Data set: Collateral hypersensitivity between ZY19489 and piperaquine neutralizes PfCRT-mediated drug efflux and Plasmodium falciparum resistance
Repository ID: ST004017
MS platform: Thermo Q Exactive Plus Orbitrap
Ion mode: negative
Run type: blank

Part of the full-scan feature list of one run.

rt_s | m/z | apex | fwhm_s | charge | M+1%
1003 | 395.292 | 7.1e4 | 12 | 1 | 26
1003 | 306.193 | 6.2e4 | 12 | - | -
1004 | 360.182 | 2.0e5 | 9 | 1 | 14
1004 | 282.148 | 1.9e5 | 9 | 1 | 15
1004 | 272.168 | 9.2e4 | 12 | 1 | 17
1005 | 359.186 | 1.4e5 | 9 | 1 | 13
1005 | 404.266 | 5.5e4 | 18 | 1 | 25
1006 | 387.287 | 9.3e4 | 10 | - | -
1007 | 264.245 | 7.1e4 | 12 | - | -
1008 | 287.198 | 4.0e5 | 13 | 1 | 15
1008 | 300.182 | 9.2e4 | 10 | 1 | 16
1011 | 268.228 | 1.8e5 | 21 | - | -
1011 | 393.290 | 5.6e4 | 22 | 1 | 21
1014 | 259.167 | 3.9e5 | 13 | 1 | 13
1014 | 342.193 | 6.0e4 | 10 | 1 | 14
1016 | 328.250 | 6.6e4 | 10 | 1 | 19
1017 | 264.161 | 6.4e4 | 10 | 1 | 14
1017 | 279.107 | 6.3e4 | 7 | - | -
1020 | 306.154 | 5.9e4 | 7 | - | -
1022 | 317.158 | 3.7e5 | 9 | 1 | 2
1022 | 294.133 | 1.6e5 | 9 | 1 | 14
1022 | 413.339 | 1.1e5 | 13 | 1 | 27
1022 | 459.308 | 7.9e4 | 9 | 1 | 25
1022 | 425.267 | 5.8e4 | 6 | 1 | 23
1024 | 253.156 | 5.7e4 | 14 | - | -
1025 | 302.197 | 3.4e5 | 14 | 1 | 16
1025 | 326.198 | 1.8e5 | 10 | 1 | 19
1029 | 285.255 | 2.3e5 | 13 | 1 | 18
1029 | 345.276 | 1.9e5 | 14 | 1 | 20
1029 | 340.261 | 5.6e4 | 9 | 1 | 25
1029 | 355.261 | 4.1e5 | 9 | 1 | 22
1031 | 258.135 | 1.6e5 | 12 | 1 | 14
1031 | 265.030 | 6.0e4 | 68 | - | -
1033 | 254.140 | 3.8e5 | 7 | 1 | 15
1033 | 268.119 | 2.4e5 | 7 | 1 | 15
1035 | 392.264 | 1.9e5 | 8 | 1 | 17
1035 | 391.268 | 8.5e4 | 8 | 1 | 18
1036 | 404.287 | 1.0e5 | 10 | - | -
1037 | 268.192 | 1.2e5 | 9 | - | -
1037 | 434.271 | 7.7e4 | 8 | 1 | 15
1037 | 382.258 | 9.0e4 | 7 | - | -
1038 | 433.275 | 5.9e4 | 9 | 1 | 20
1038 | 503.388 | 1.0e5 | 7 | 1 | 26
1038 | 250.181 | 8.2e4 | 8 | 1 | 16
1038 | 314.270 | 5.5e4 | 9 | 1 | 22
1039 | 459.381 | 8.9e4 | 7 | 1 | 24
1039 | 300.246 | 6.4e4 | 8 | - | -
1041 | 317.245 | 2.4e5 | 7 | 1 | 20
1041 | 324.255 | 2.4e5 | 8 | 1 | 22
1041 | 303.193 | 8.4e4 | 11 | 1 | 14
1041 | 334.147 | 7.3e4 | 10 | - | -
1041 | 333.150 | 7.2e4 | 11 | - | -
1042 | 529.423 | 1.7e5 | 7 | 1 | 31
1043 | 342.229 | 3.3e5 | 9 | 1 | 20
1043 | 403.282 | 1.3e5 | 6 | - | -
1043 | 361.181 | 7.0e4 | 8 | - | -
1043 | 426.107 | 6.2e4 | 8 | - | -
1043 | 280.138 | 5.7e4 | 7 | - | -
1043 | 342.171 | 5.6e4 | 7 | - | -
1043 | 282.208 | 2.0e5 | 11 | 1 | 18
1043 | 362.178 | 9.5e4 | 8 | - | -
1043 | 405.188 | 6.2e4 | 8 | - | -
1044 | 264.137 | 1.7e5 | 8 | 1 | 13
1045 | 499.412 | 1.9e5 | 7 | 1 | 31
1045 | 388.271 | 8.7e4 | 8 | 1 | 22
1045 | 406.185 | 6.3e4 | 8 | - | -
1046 | 429.370 | 1.4e5 | 14 | 1 | 26
1046 | 259.119 | 6.4e4 | 13 | - | -
1046 | 332.262 | 2.0e5 | 14 | 1 | 20
1046 | 352.247 | 8.3e4 | 13 | 1 | 19
1047 | 376.269 | 1.9e5 | 13 | 1 | 17
1047 | 351.266 | 1.3e5 | 9 | 1 | 23
1047 | 375.273 | 9.9e4 | 12 | 1 | 15
1048 | 261.135 | 1.8e5 | 8 | 1 | 14
1049 | 390.248 | 6.9e4 | 8 | 1 | 17
1052 | 256.120 | 2.5e5 | 8 | 1 | 14
1052 | 252.125 | 1.7e5 | 7 | 1 | 14
1052 | 258.171 | 1.6e5 | 14 | - | -
1052 | 483.418 | 8.8e4 | 6 | 1 | 34
1052 | 267.172 | 5.9e4 | 8 | - | -
1053 | 316.141 | 1.3e5 | 6 | 1 | 15
1053 | 254.104 | 7.1e4 | 7 | - | -
1054 | 278.176 | 3.7e5 | 15 | 1 | 17
1054 | 357.240 | 1.2e5 | 9 | 1 | 18
1055 | 334.186 | 1.4e5 | 6 | 1 | 10
1055 | 333.189 | 6.2e4 | 7 | - | -
1056 | 271.240 | 2.0e5 | 8 | 1 | 16
1056 | 307.156 | 5.8e4 | 8 | - | -
1057 | 270.135 | 4.3e5 | 5 | 1 | 15
1057 | 331.261 | 1.2e5 | 10 | - | -
1057 | 258.135 | 4.2e5 | 8 | 1 | 14
1057 | 364.160 | 6.0e4 | 6 | - | -
1058 | 339.302 | 2.4e5 | 10 | 1 | 22
1058 | 375.279 | 1.8e5 | 8 | 1 | 21
1058 | 402.298 | 5.9e4 | 8 | 1 | 20
1059 | 385.308 | 2.5e5 | 9 | 1 | 24
1059 | 397.308 | 2.1e5 | 17 | 1 | 26
1059 | 274.130 | 1.2e5 | 7 | 1 | 15
1060 | 359.256 | 2.2e5 | 14 | 1 | 21
1060 | 286.203 | 6.9e4 | 12 | 1 | 19
